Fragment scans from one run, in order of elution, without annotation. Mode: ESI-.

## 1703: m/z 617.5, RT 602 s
#m/z,intensidade
283.3,0.375
284.3,0.127
285.3,0.125
285.3,0.102
286.3,0.087
363.2,1.000
531.4,0.591
532.4,0.225
601.4,0.523
602.5,0.290
617.5,0.140

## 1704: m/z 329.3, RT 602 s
#m/z,intensidade
262.5,0.042
283.1,0.030
283.3,1.000
284.3,0.315
311.3,0.036
312.3,0.033
314.3,0.036
329.3,0.037
329.3,0.802

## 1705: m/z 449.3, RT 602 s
#m/z,intensidade
363.2,1.000
364.2,0.324
365.2,0.181
405.3,0.163
433.3,0.823
434.3,0.105
435.3,0.107

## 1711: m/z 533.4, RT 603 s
#m/z,intensidade
126.9,0.036
219.1,0.011
219.1,0.023
387.3,0.022
457.3,0.013
473.1,0.013
473.4,1.000
474.4,0.421
475.4,0.108
533.4,0.012

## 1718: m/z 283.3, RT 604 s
#m/z,intensidade
257.1,0.007
283.3,1.000

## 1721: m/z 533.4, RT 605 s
#m/z,intensidade
126.9,0.032
387.3,0.011
457.4,0.013
473.4,1.000
474.4,0.287
475.4,0.067
533.3,0.031

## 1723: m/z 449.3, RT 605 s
#m/z,intensidade
126.9,0.070
363.2,1.000
364.2,0.098
364.2,0.180
365.2,0.072
433.3,0.827
434.3,0.170

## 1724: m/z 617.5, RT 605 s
#m/z,intensidade
126.9,0.163
283.3,0.261
283.3,0.738
284.3,0.277
286.3,0.117
363.2,1.000
364.2,0.252
531.4,0.615
532.4,0.298
533.4,0.212
601.5,0.794
602.4,0.655
603.4,0.141
617.5,0.302

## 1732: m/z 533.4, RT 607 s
#m/z,intensidade
126.9,0.023
219.1,0.015
473.4,1.000
474.4,0.301
475.4,0.052
533.3,0.034

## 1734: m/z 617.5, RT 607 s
#m/z,intensidade
126.9,0.258
283.3,0.549
284.3,0.466
285.3,0.273
286.3,0.156
363.2,0.920
364.2,0.212
531.4,0.960
532.4,0.521
601.5,1.000
602.5,0.347
603.5,0.120
617.5,0.227

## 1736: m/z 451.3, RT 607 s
#m/z,intensidade
141.0,0.172
363.2,1.000
364.2,0.554
365.2,0.563
366.2,0.354
367.2,0.181
381.2,0.177
389.3,0.270
405.3,0.195
407.3,0.354
433.3,0.251
434.3,0.465

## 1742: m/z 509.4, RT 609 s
#m/z,intensidade
126.9,0.833
363.2,0.597
433.3,1.000
509.3,0.889

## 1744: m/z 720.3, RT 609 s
#m/z,intensidade
126.9,1.000
284.3,0.764
285.3,0.163
312.3,0.207
328.3,0.406
329.3,0.256

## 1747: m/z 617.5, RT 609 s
#m/z,intensidade
126.9,0.152
283.3,0.543
284.3,0.225
284.3,0.136
285.3,0.099
363.2,0.471
364.2,0.219
531.4,1.000
532.4,0.447
533.4,0.110
555.5,0.099
601.5,0.762
602.4,0.433
603.4,0.115
617.5,0.211

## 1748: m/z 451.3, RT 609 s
#m/z,intensidade
283.2,0.258
363.1,0.275
363.2,1.000
364.2,0.772
365.2,0.646
381.2,0.263
389.3,0.335
405.3,0.222
406.3,0.270
407.3,0.240
433.3,0.677
434.3,0.922
435.3,0.767

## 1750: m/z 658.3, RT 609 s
#m/z,intensidade
126.9,0.780
142.0,1.000
593.3,0.780

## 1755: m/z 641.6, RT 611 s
#m/z,intensidade
126.9,0.372
161.1,0.497
162.1,0.160
283.3,0.483
597.6,0.163
641.5,0.170
641.6,1.000

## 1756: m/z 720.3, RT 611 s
#m/z,intensidade
126.9,0.660
284.3,0.876
310.3,0.386
312.3,0.778
328.3,1.000
329.3,0.274
403.2,0.288

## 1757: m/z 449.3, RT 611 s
#m/z,intensidade
151.0,0.081
363.2,1.000
364.2,0.182
365.2,0.096
381.2,0.073
433.2,0.101
433.3,0.439
434.3,0.278
435.3,0.068

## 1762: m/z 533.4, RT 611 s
#m/z,intensidade
126.9,0.021
219.1,0.020
388.3,0.011
457.4,0.015
473.4,1.000
474.0,0.011
474.4,0.330
475.4,0.060
533.3,0.036

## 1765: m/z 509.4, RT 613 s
#m/z,intensidade
126.9,0.852
434.3,1.000

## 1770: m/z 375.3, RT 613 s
#m/z,intensidade
167.1,0.804
375.3,1.000

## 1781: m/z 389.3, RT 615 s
#m/z,intensidade
329.3,1.000
389.3,0.725

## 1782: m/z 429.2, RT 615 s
#m/z,intensidade
365.2,1.000
366.2,0.319

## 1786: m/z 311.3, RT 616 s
#m/z,intensidade
274.9,0.027
311.3,1.000

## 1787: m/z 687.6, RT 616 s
#m/z,intensidade
126.9,0.036
253.2,0.039
256.3,0.028
305.0,0.036
312.3,0.074
313.3,0.054
329.3,0.027
493.7,0.029
641.6,1.000
642.6,0.428
643.6,0.196
687.6,0.034

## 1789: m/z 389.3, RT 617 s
#m/z,intensidade
171.1,0.458
329.3,0.810
389.3,1.000

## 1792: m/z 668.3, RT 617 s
#m/z,intensidade
373.0,0.316
533.3,1.000
593.3,0.359

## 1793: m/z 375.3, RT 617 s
#m/z,intensidade
356.9,1.000

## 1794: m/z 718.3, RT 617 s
#m/z,intensidade
284.3,0.099
312.3,1.000
313.3,0.225
328.3,0.139
328.3,0.111

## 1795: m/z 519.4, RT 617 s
#m/z,intensidade
126.9,0.056
473.4,1.000
474.4,0.292
475.4,0.099

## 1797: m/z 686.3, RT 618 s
#m/z,intensidade
312.3,0.097
456.3,0.056
534.4,0.037
626.5,0.038
641.5,0.051
641.6,1.000
642.6,0.310
643.6,0.035

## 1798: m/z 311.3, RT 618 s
#m/z,intensidade
294.5,0.019
311.3,1.000

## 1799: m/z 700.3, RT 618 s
#m/z,intensidade
181.0,0.012
265.0,0.023
312.3,0.310
313.3,0.045
367.4,0.024
368.4,0.031
416.3,0.013
426.3,0.014
456.3,0.025
457.3,0.015
476.3,0.015
496.3,0.028
497.3,0.015
516.3,0.012
516.3,0.025
517.3,0.023
641.4,0.012
641.6,1.000
642.5,0.019
642.6,0.359
643.6,0.013
643.6,0.012

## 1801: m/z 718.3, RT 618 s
#m/z,intensidade
126.9,0.204
312.3,1.000
313.3,0.298

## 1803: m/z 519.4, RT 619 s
#m/z,intensidade
473.4,1.000
474.4,0.371
475.4,0.070

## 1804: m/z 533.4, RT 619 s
#m/z,intensidade
126.9,0.011
457.4,0.012
473.4,1.000
474.4,0.460
475.4,0.087
533.4,0.040

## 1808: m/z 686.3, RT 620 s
#m/z,intensidade
126.9,0.114
283.3,0.045
312.3,0.150
313.3,0.042
476.3,0.052
496.3,0.044
516.3,0.045
535.4,0.055
641.6,1.000
642.6,0.348

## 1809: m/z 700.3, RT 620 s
#m/z,intensidade
126.9,0.013
227.2,0.013
305.0,0.013
312.3,0.330
313.3,0.065
367.4,0.023
368.4,0.019
369.4,0.013
405.0,0.015
426.3,0.013
456.3,0.026
457.3,0.012
476.3,0.030
477.3,0.015
496.3,0.031
497.3,0.012
516.3,0.032
517.3,0.011
641.6,1.000
641.6,0.011
642.6,0.318
643.6,0.014

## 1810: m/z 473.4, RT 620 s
#m/z,intensidade
126.9,0.051
219.1,0.126
311.3,0.067
387.3,0.043
388.3,0.056
457.4,0.201
458.4,0.067
473.4,1.000

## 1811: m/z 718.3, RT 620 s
#m/z,intensidade
312.3,1.000
313.3,0.146
327.3,0.077
534.3,0.095

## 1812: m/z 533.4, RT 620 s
#m/z,intensidade
126.9,0.015
219.1,0.016
473.3,0.011
473.4,1.000
474.4,0.429
475.4,0.051
533.3,0.060

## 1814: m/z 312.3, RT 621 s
#m/z,intensidade
311.2,0.088
311.3,1.000
312.3,0.060
312.3,0.091

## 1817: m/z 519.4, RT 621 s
#m/z,intensidade
329.3,0.030
330.3,0.043
457.4,0.027
473.4,1.000
473.8,0.029
474.4,0.484
475.4,0.097

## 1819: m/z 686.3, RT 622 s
#m/z,intensidade
126.9,0.066
285.0,0.030
298.3,0.027
312.3,0.182
457.3,0.042
477.3,0.035
534.3,0.029
540.3,0.030
641.6,1.000
641.6,0.028
642.6,0.308

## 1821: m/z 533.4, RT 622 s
#m/z,intensidade
126.9,0.014
219.1,0.018
457.3,0.013
473.4,1.000
474.4,0.373
475.4,0.061
533.4,0.035

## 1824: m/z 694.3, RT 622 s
#m/z,intensidade
126.9,0.328
126.9,1.000
473.3,0.431
677.5,0.328

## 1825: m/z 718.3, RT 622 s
#m/z,intensidade
105.8,0.043
115.0,0.039
126.9,0.104
312.3,1.000
313.3,0.233
314.3,0.066
328.3,0.032
514.3,0.038
547.5,0.035

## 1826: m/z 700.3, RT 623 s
#m/z,intensidade
126.9,0.018
265.0,0.015
285.0,0.011
305.0,0.025
312.3,0.304
313.3,0.054
367.4,0.015
368.4,0.010
456.3,0.029
457.3,0.026
476.3,0.061
496.3,0.049
497.3,0.010
516.3,0.036
540.3,0.011
541.3,0.011
641.6,1.000
642.6,0.322
642.8,0.012
643.6,0.018

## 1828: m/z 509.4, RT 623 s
#m/z,intensidade
434.3,0.750
509.3,1.000

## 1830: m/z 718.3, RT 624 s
#m/z,intensidade
126.9,0.043
223.5,0.026
283.0,0.034
312.3,1.000
313.3,0.182
314.3,0.091
538.4,0.030

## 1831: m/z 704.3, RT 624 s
#m/z,intensidade
312.3,0.052
313.3,0.019
641.6,0.124
642.6,1.000
643.6,0.473
644.6,0.126
645.6,0.031
659.6,0.020

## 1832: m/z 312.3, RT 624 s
#m/z,intensidade
264.3,0.723
312.3,1.000
312.3,0.699

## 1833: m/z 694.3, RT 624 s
#m/z,intensidade
126.9,1.000
218.8,0.640
235.1,0.544
364.2,0.377

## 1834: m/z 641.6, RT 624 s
#m/z,intensidade
283.3,0.159
311.3,0.559
312.3,0.151
312.3,0.167
641.6,1.000

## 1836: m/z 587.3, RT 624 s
#m/z,intensidade
113.0,0.587
166.3,0.138
255.2,1.000
256.2,0.138
283.3,0.342
533.4,0.469
534.4,0.513
535.3,0.149
569.2,0.193

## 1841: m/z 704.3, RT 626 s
#m/z,intensidade
126.9,0.034
252.2,0.016
297.3,0.020
300.0,0.017
312.3,0.040
313.3,0.034
641.6,0.229
642.6,1.000
643.6,0.406
644.6,0.111
645.6,0.048

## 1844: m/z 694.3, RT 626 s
#m/z,intensidade
220.9,0.691
283.3,0.854
409.3,1.000

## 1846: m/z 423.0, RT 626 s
#m/z,intensidade
126.9,1.000

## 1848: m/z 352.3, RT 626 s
#m/z,intensidade
219.1,0.466
255.2,0.381
289.2,0.458
289.2,0.449
305.2,0.407
352.3,1.000

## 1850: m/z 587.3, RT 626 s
#m/z,intensidade
113.0,0.341
255.2,0.276
255.2,1.000
256.2,0.262
283.3,0.172
283.3,0.152
533.3,0.790
535.4,0.152

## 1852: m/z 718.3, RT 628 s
#m/z,intensidade
293.0,0.010
312.3,1.000
313.3,0.011
313.3,0.155
314.3,0.012
321.8,0.010
323.0,0.013
423.0,0.011
534.3,0.012
578.3,0.021
598.3,0.016

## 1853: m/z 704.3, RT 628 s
#m/z,intensidade
298.3,0.014
312.3,0.131
313.3,0.027
313.3,0.036
329.3,0.014
388.3,0.015
487.0,0.015
641.6,0.165
642.5,0.015
642.5,0.035
642.6,1.000
643.5,0.018
643.6,0.451
643.6,0.016
643.8,0.014
644.1,0.015
644.6,0.083
645.6,0.028

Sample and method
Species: Asparagopsis taxiformis
MS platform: Bruker timsTOF
Time: Summer
Sampling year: 2021
Material: gametophyte thalli
Run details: temp: 29
Data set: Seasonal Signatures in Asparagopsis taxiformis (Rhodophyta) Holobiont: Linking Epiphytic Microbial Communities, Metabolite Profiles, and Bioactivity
